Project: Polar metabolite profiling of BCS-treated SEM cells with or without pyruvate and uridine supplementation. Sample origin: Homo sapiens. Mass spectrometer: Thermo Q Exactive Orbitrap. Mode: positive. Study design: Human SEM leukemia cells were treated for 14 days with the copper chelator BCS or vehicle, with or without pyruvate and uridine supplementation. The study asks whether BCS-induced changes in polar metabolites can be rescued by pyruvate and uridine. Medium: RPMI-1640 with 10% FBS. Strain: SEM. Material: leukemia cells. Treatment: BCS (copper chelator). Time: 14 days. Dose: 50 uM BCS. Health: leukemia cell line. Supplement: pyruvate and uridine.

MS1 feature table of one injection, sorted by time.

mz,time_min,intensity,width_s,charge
367.092,17.14,4.1e4,55,-
177.054,17.20,5.3e4,399,-
221.016,17.20,4.5e4,127,-
378.899,17.22,4.0e4,133,-
198.001,17.27,7.4e4,125,-
197.017,17.30,7.9e4,128,-
273.960,17.40,5.3e4,84,-
297.959,17.43,7.0e4,106,-
166.090,17.46,7.0e4,31,-
161.050,17.51,7.9e4,100,-
96.957,17.51,3.7e4,209,-
710.071,17.53,4.3e4,30,-
274.944,17.53,4.1e4,63,-
438.839,17.53,3.8e4,67,-
374.901,17.56,1.5e5,80,-
143.039,17.61,1.8e5,130,-
119.039,17.61,5.5e4,83,-
136.950,17.64,6.7e4,59,-
296.925,17.67,1.1e5,42,-
162.929,17.67,4.7e4,92,-
378.873,17.67,3.9e4,23,-
268.893,17.69,6.9e4,20,-
218.948,17.69,6.7e4,16,-
362.896,17.69,5.2e4,13,-
164.930,17.69,4.0e4,30,-
374.855,17.72,6.8e4,12,-
414.848,17.72,4.8e4,6,-
143.106,17.72,4.7e4,314,-
546.793,17.74,4.7e4,9,-
464.842,17.74,4.7e4,9,-
231.158,17.79,4.0e4,405,-
236.112,17.79,3.8e4,34,-
421.320,17.82,6.0e4,37,-
405.297,17.82,4.7e4,9,-
252.997,17.84,1.1e5,377,-
133.101,17.84,5.7e4,86,-
197.117,17.84,5.1e4,186,-
314.146,17.87,8.0e4,506,-
162.953,17.87,7.0e4,8,-
128.945,17.89,4.4e5,23,-
160.180,17.89,8.9e4,56,-
292.907,17.89,8.3e4,21,-
169.122,17.89,7.0e4,505,-
70.753,17.89,6.4e4,6,-
84.963,17.92,2.4e5,12,-
186.944,17.92,1.2e5,46,-
233.174,17.92,1.2e5,10,-
151.111,17.92,1.2e5,24,-
202.180,17.92,1.1e5,10,-
234.929,17.94,4.5e5,7,-
261.130,17.94,1.4e5,34,-
484.894,17.94,1.3e5,43,-
89.059,17.94,1.2e5,611,-
328.010,17.94,1.1e5,524,-
73.065,17.94,8.1e4,221,-
73.195,17.97,1.8e5,15,-
98.984,17.97,1.7e5,15,-
350.985,17.97,1.3e5,9,-
308.884,17.97,1.2e5,13,-
84.969,17.97,1.1e5,12,-
80.085,17.97,9.9e4,9,-
169.949,17.99,4.1e5,29,-
250.948,17.99,3.2e5,15,-
128.964,17.99,2.9e5,26,-
128.937,17.99,2.3e5,19,-
781.796,17.99,2.1e5,26,-
761.286,17.99,1.9e5,16,-
572.848,17.99,1.9e5,29,-
844.715,17.99,1.7e5,23,-
77.642,17.99,1.6e5,6,-
686.322,17.99,1.3e5,16,-
434.332,17.99,1.2e5,19,-
378.877,17.99,1.1e5,19,-
209.941,17.99,1.0e5,12,-
128.932,17.99,8.6e4,9,-
795.730,18.02,2.6e5,18,-
532.832,18.02,2.5e5,20,-
297.920,18.02,2.4e5,25,-
380.847,18.02,2.3e5,9,-
887.259,18.02,2.3e5,23,-
656.827,18.02,2.3e5,10,-
128.969,18.02,2.0e5,28,-
302.904,18.02,2.0e5,28,-
72.757,18.02,1.8e5,12,-
896.279,18.02,1.7e5,10,-
199.169,18.02,1.7e5,517,-
464.854,18.02,1.5e5,22,-
688.296,18.02,1.5e5,23,-
121.086,18.02,1.3e5,18,-
77.639,18.02,1.2e5,23,-
75.199,18.02,1.1e5,22,-
143.068,18.02,1.1e5,9,-
89.416,18.02,1.1e5,10,-
77.641,18.02,1.0e5,25,-
86.973,18.02,8.7e4,13,-
888.734,18.04,5.4e5,18,1
615.808,18.04,5.2e5,20,-
751.765,18.04,5.0e5,20,-
908.740,18.04,4.5e5,23,-
835.751,18.04,4.5e5,18,-
316.919,18.04,3.9e5,26,-
992.721,18.04,3.4e5,12,-
128.962,18.04,3.3e5,28,-
919.734,18.04,3.2e5,10,-
689.767,18.04,3.0e5,15,-
356.912,18.04,3.0e5,26,-
700.760,18.04,2.8e5,25,-
70.753,18.04,2.6e5,13,-
921.706,18.04,2.5e5,22,-
659.272,18.04,2.5e5,22,-
128.967,18.04,2.5e5,16,-
441.295,18.04,2.3e5,25,-
542.321,18.04,2.3e5,19,-
814.269,18.04,2.2e5,16,-
666.317,18.04,2.2e5,19,-
750.294,18.04,2.0e5,25,-
234.820,18.04,2.0e5,23,-
772.276,18.04,1.9e5,22,-
770.304,18.04,1.9e5,19,2
149.059,18.04,1.8e5,617,-
75.200,18.04,1.7e5,20,-
594.829,18.04,1.6e5,26,-
890.702,18.04,1.4e5,19,-
274.788,18.04,1.4e5,23,-
418.870,18.04,1.1e5,34,-
250.891,18.04,1.1e5,16,-
157.083,18.06,5.8e5,29,-
572.801,18.06,5.4e5,10,-
128.991,18.06,5.3e5,18,-
981.732,18.06,5.2e5,18,-
941.710,18.06,3.8e5,16,-
937.771,18.06,3.7e5,22,-
477.844,18.06,3.4e5,20,-
762.756,18.06,3.4e5,22,-
846.737,18.06,3.4e5,15,-
435.853,18.06,3.2e5,15,-
234.076,18.06,3.1e5,37,-
792.287,18.06,2.8e5,18,-
697.314,18.06,2.8e5,18,-
773.748,18.06,2.7e5,20,-
73.196,18.06,2.7e5,18,-
320.903,18.06,2.6e5,28,-
730.289,18.06,2.5e5,16,-
497.854,18.06,2.5e5,23,-
519.821,18.06,2.4e5,22,-
845.266,18.06,2.3e5,18,-
677.304,18.06,2.3e5,19,-
185.114,18.06,2.2e5,23,-
635.316,18.06,2.2e5,22,-
340.863,18.06,2.2e5,28,-
466.853,18.06,2.1e5,16,-
926.778,18.06,2.0e5,10,-
854.285,18.06,1.9e5,16,-
102.974,18.06,1.9e5,25,-
678.806,18.06,1.9e5,25,-
553.312,18.06,1.9e5,18,-
930.723,18.06,1.9e5,16,-
438.878,18.06,1.7e5,23,-
885.788,18.06,1.7e5,9,-
212.032,18.06,1.5e5,34,-
920.235,18.06,1.4e5,16,-
528.886,18.06,1.3e5,25,-
111.055,18.06,1.2e5,26,-
70.315,18.06,1.1e5,19,-
304.247,18.06,1.0e5,315,-
79.646,18.06,9.0e4,7,-
948.757,18.09,5.9e5,16,-
970.739,18.09,5.7e5,19,-
976.660,18.09,5.3e5,20,-
539.846,18.09,4.9e5,22,-
758.811,18.09,3.7e5,18,-
784.730,18.09,3.4e5,22,-
778.820,18.09,3.2e5,20,-
559.851,18.09,3.1e5,19,-
837.715,18.09,3.0e5,23,-
842.791,18.09,2.7e5,21,-
655.326,18.09,2.7e5,10,-
865.276,18.09,2.6e5,15,-
647.779,18.09,2.5e5,19,-
606.292,18.09,2.5e5,20,-
292.875,18.09,2.2e5,23,-
413.858,18.09,2.2e5,19,-
823.289,18.09,2.2e5,19,2
248.930,18.09,2.1e5,28,-
215.125,18.09,2.0e5,25,-
150.026,18.09,1.9e5,508,-
657.299,18.09,1.9e5,18,-
169.979,18.09,1.8e5,25,-
615.306,18.09,1.7e5,25,-
102.055,18.09,1.6e5,12,-
732.247,18.09,1.4e5,9,-
218.110,18.09,1.4e5,621,-
348.988,18.09,1.3e5,18,-
85.219,18.09,9.0e4,28,-
674.829,18.11,5.6e5,18,-
637.791,18.11,5.2e5,22,1
824.759,18.11,4.7e5,16,-
793.758,18.11,4.5e5,16,-
593.804,18.11,4.3e5,23,-
84.963,18.11,3.8e5,15,-
815.741,18.11,3.8e5,15,-
173.078,18.11,3.5e5,20,-
817.713,18.11,3.3e5,20,-
708.305,18.11,3.2e5,16,2
834.281,18.11,2.7e5,19,2
171.099,18.11,2.6e5,22,-
918.263,18.11,2.6e5,18,-
739.308,18.11,2.4e5,15,-
624.325,18.11,2.4e5,15,2
528.852,18.11,2.1e5,29,-
301.139,18.11,1.8e5,23,-
372.906,18.11,1.8e5,22,-
699.288,18.11,1.7e5,12,-
783.269,18.11,1.6e5,16,-
812.297,18.11,1.5e5,13,-
584.308,18.11,1.2e5,15,-
951.229,18.11,1.1e5,12,-
100.752,18.11,1.1e5,18,-
961.721,18.14,4.1e5,15,-
972.713,18.14,4.0e5,18,-
979.759,18.14,3.7e5,16,-
413.264,18.14,3.5e5,28,1
213.146,18.14,2.9e5,25,-
719.297,18.14,2.8e5,18,-
781.296,18.14,2.4e5,22,-
616.809,18.14,2.3e5,19,-
72.758,18.14,2.2e5,15,-
951.732,18.14,2.1e5,19,-
462.876,18.14,1.9e5,20,-
266.943,18.14,1.7e5,16,-
929.254,18.14,1.5e5,16,2
213.109,18.14,1.4e5,22,-
82.089,18.14,1.1e5,20,-
82.527,18.14,7.7e4,19,-
274.894,18.16,5.8e5,26,-
422.883,18.16,4.1e5,16,-
398.883,18.16,4.0e5,23,-
340.858,18.16,3.7e5,26,-
877.739,18.16,3.3e5,20,-
170.950,18.16,3.2e5,29,-
994.695,18.16,2.9e5,22,-
633.845,18.16,2.8e5,20,-
572.818,18.16,2.4e5,15,-
168.938,18.16,2.3e5,15,-
644.334,18.16,2.2e5,15,-
943.679,18.16,2.2e5,19,-
803.279,18.16,2.1e5,15,-
527.885,18.16,2.0e5,26,-
955.678,18.16,2.0e5,16,-
960.251,18.16,1.9e5,20,2
626.285,18.16,1.9e5,23,-
604.319,18.16,1.9e5,6,-
442.898,18.16,1.8e5,19,-
949.258,18.16,1.8e5,22,-
77.642,18.16,1.8e5,10,-
298.921,18.16,1.8e5,23,-
865.778,18.16,1.8e5,12,-
317.915,18.16,1.7e5,19,-
104.008,18.16,1.7e5,19,-
857.729,18.16,1.6e5,22,-
408.867,18.16,1.6e5,26,-
292.907,18.16,1.6e5,22,-
398.838,18.16,1.4e5,21,-
896.779,18.16,1.3e5,15,-
590.853,18.16,1.2e5,9,-
335.123,18.16,1.1e5,25,-
601.845,18.19,5.1e5,19,-
765.732,18.19,3.4e5,19,1
717.826,18.19,2.3e5,20,1
447.345,18.19,2.3e5,32,-
876.268,18.19,2.3e5,22,-
488.868,18.19,2.2e5,25,-
582.336,18.19,2.2e5,18,2
332.914,18.19,2.0e5,25,-
712.251,18.19,1.9e5,19,-
901.694,18.19,1.9e5,10,-
500.328,18.19,1.7e5,13,-
235.014,18.19,1.3e5,13,-
965.669,18.19,1.3e5,10,-
86.974,18.19,1.2e5,15,-
371.313,18.19,1.0e5,111,-
571.847,18.21,3.7e5,25,-
899.721,18.21,2.3e5,10,-
146.165,18.21,2.2e5,152,-
425.285,18.21,2.1e5,28,-
115.123,18.21,1.9e5,39,-
940.245,18.21,1.8e5,7,-
142.966,18.21,1.6e5,29,-
466.854,18.21,1.5e5,7,-
679.763,18.21,1.4e5,9,-
73.065,18.21,1.3e5,13,-
331.207,18.21,1.3e5,18,-
946.782,18.21,1.3e5,10,-
144.138,18.21,1.1e5,105,-
194.117,18.21,1.0e5,108,-
83.060,18.21,9.6e4,117,-
155.106,18.21,9.4e4,113,-
358.916,18.24,5.1e5,29,-
84.963,18.24,3.3e5,10,-
234.934,18.24,2.6e5,19,-
239.088,18.24,2.3e5,28,-
273.167,18.24,1.9e5,31,-
316.905,18.24,1.3e5,32,-
175.090,18.26,7.9e4,25,-
117.091,18.28,9.9e4,108,-
226.936,18.28,8.6e4,16,-
79.021,18.28,7.0e4,104,-
268.893,18.31,1.3e5,15,-
350.985,18.31,8.6e4,9,-
100.075,18.31,7.8e4,105,-
115.094,18.31,7.7e4,104,-
71.085,18.31,7.1e4,15,-
308.884,18.33,1.4e5,9,-
286.927,18.33,1.3e5,41,-
213.159,18.33,1.1e5,107,-
168.940,18.33,1.0e5,10,-
462.145,18.33,9.6e4,102,-
484.842,18.33,9.3e4,12,-
684.195,18.33,9.2e4,102,-
98.984,18.36,9.2e4,12,-
352.898,18.36,9.0e4,7,-
312.906,18.36,8.6e4,7,-
202.180,18.36,8.0e4,19,-
136.112,18.36,6.4e4,59,-
180.964,18.38,2.2e5,22,-
199.180,18.38,1.3e5,101,-
610.178,18.38,7.4e4,102,-
75.100,18.38,6.8e4,99,-
270.278,18.38,6.0e4,12,-
141.138,18.41,1.0e5,102,-
330.007,18.41,8.4e4,107,-
327.076,18.41,6.7e4,98,-
91.054,18.41,6.1e4,98,-
174.992,18.41,5.2e4,96,-
140.971,18.43,3.1e5,25,-
202.921,18.43,1.7e5,44,-
121.086,18.43,8.8e4,108,-
294.226,18.43,6.9e4,6,-
206.943,18.43,6.3e4,9,-
502.811,18.46,3.0e5,11,-
780.704,18.46,8.0e4,8,-
685.195,18.46,7.5e4,20,-
820.726,18.46,6.9e4,8,-
758.719,18.46,4.9e4,6,-
123.117,18.46,3.8e4,95,-
462.818,18.48,5.0e5,11,-
334.873,18.48,3.8e5,11,-
568.781,18.48,3.0e5,9,-
418.854,18.48,2.5e5,11,-
440.836,18.48,2.0e5,11,-
674.739,18.48,1.6e5,9,-
480.855,18.48,1.5e5,9,-
608.775,18.48,1.4e5,9,-
630.779,18.48,1.3e5,9,-
330.875,18.48,1.3e5,12,-
546.802,18.48,1.2e5,11,-
502.837,18.48,1.2e5,9,-
608.801,18.48,1.2e5,11,-
524.819,18.48,1.2e5,9,-
670.799,18.48,1.1e5,11,-
714.761,18.48,1.1e5,8,-
652.763,18.48,1.1e5,9,-
436.839,18.48,1.0e5,9,-
536.165,18.48,1.0e5,102,-
586.818,18.48,9.7e4,9,-
328.010,18.48,9.2e4,107,-
692.777,18.48,7.8e4,11,-
233.174,18.48,7.4e4,102,-
736.743,18.48,7.0e4,6,-
228.232,18.48,6.9e4,96,-
542.856,18.48,6.2e4,8,-
564.835,18.48,5.5e4,8,-
124.039,18.48,5.3e4,95,-
162.929,18.48,5.0e4,6,-
664.787,18.48,4.6e4,8,-
464.816,18.48,4.0e4,8,-
224.912,18.51,3.1e5,12,-
312.891,18.51,1.5e5,14,-
186.918,18.51,1.1e5,11,-
268.902,18.51,1.1e5,12,-
98.984,18.51,8.2e4,92,-
690.715,18.51,8.2e4,6,-
177.054,18.51,6.8e4,99,-
478.792,18.53,2.6e5,8,-
584.755,18.53,1.7e5,8,-
518.785,18.53,1.6e5,6,-
228.909,18.53,9.4e4,12,-
624.745,18.53,6.4e4,8,-
132.102,18.53,5.8e4,99,-
624.771,18.53,5.7e4,6,-
668.737,18.53,5.2e4,8,-
138.091,18.53,4.7e4,93,-
222.917,18.53,4.5e4,8,-
178.107,18.53,4.0e4,89,-
372.828,18.56,4.3e5,9,-
412.820,18.56,3.3e5,8,-
350.846,18.56,1.9e5,9,-
308.855,18.56,1.2e5,9,-
456.811,18.56,1.1e5,8,-
144.921,18.56,1.0e5,9,-
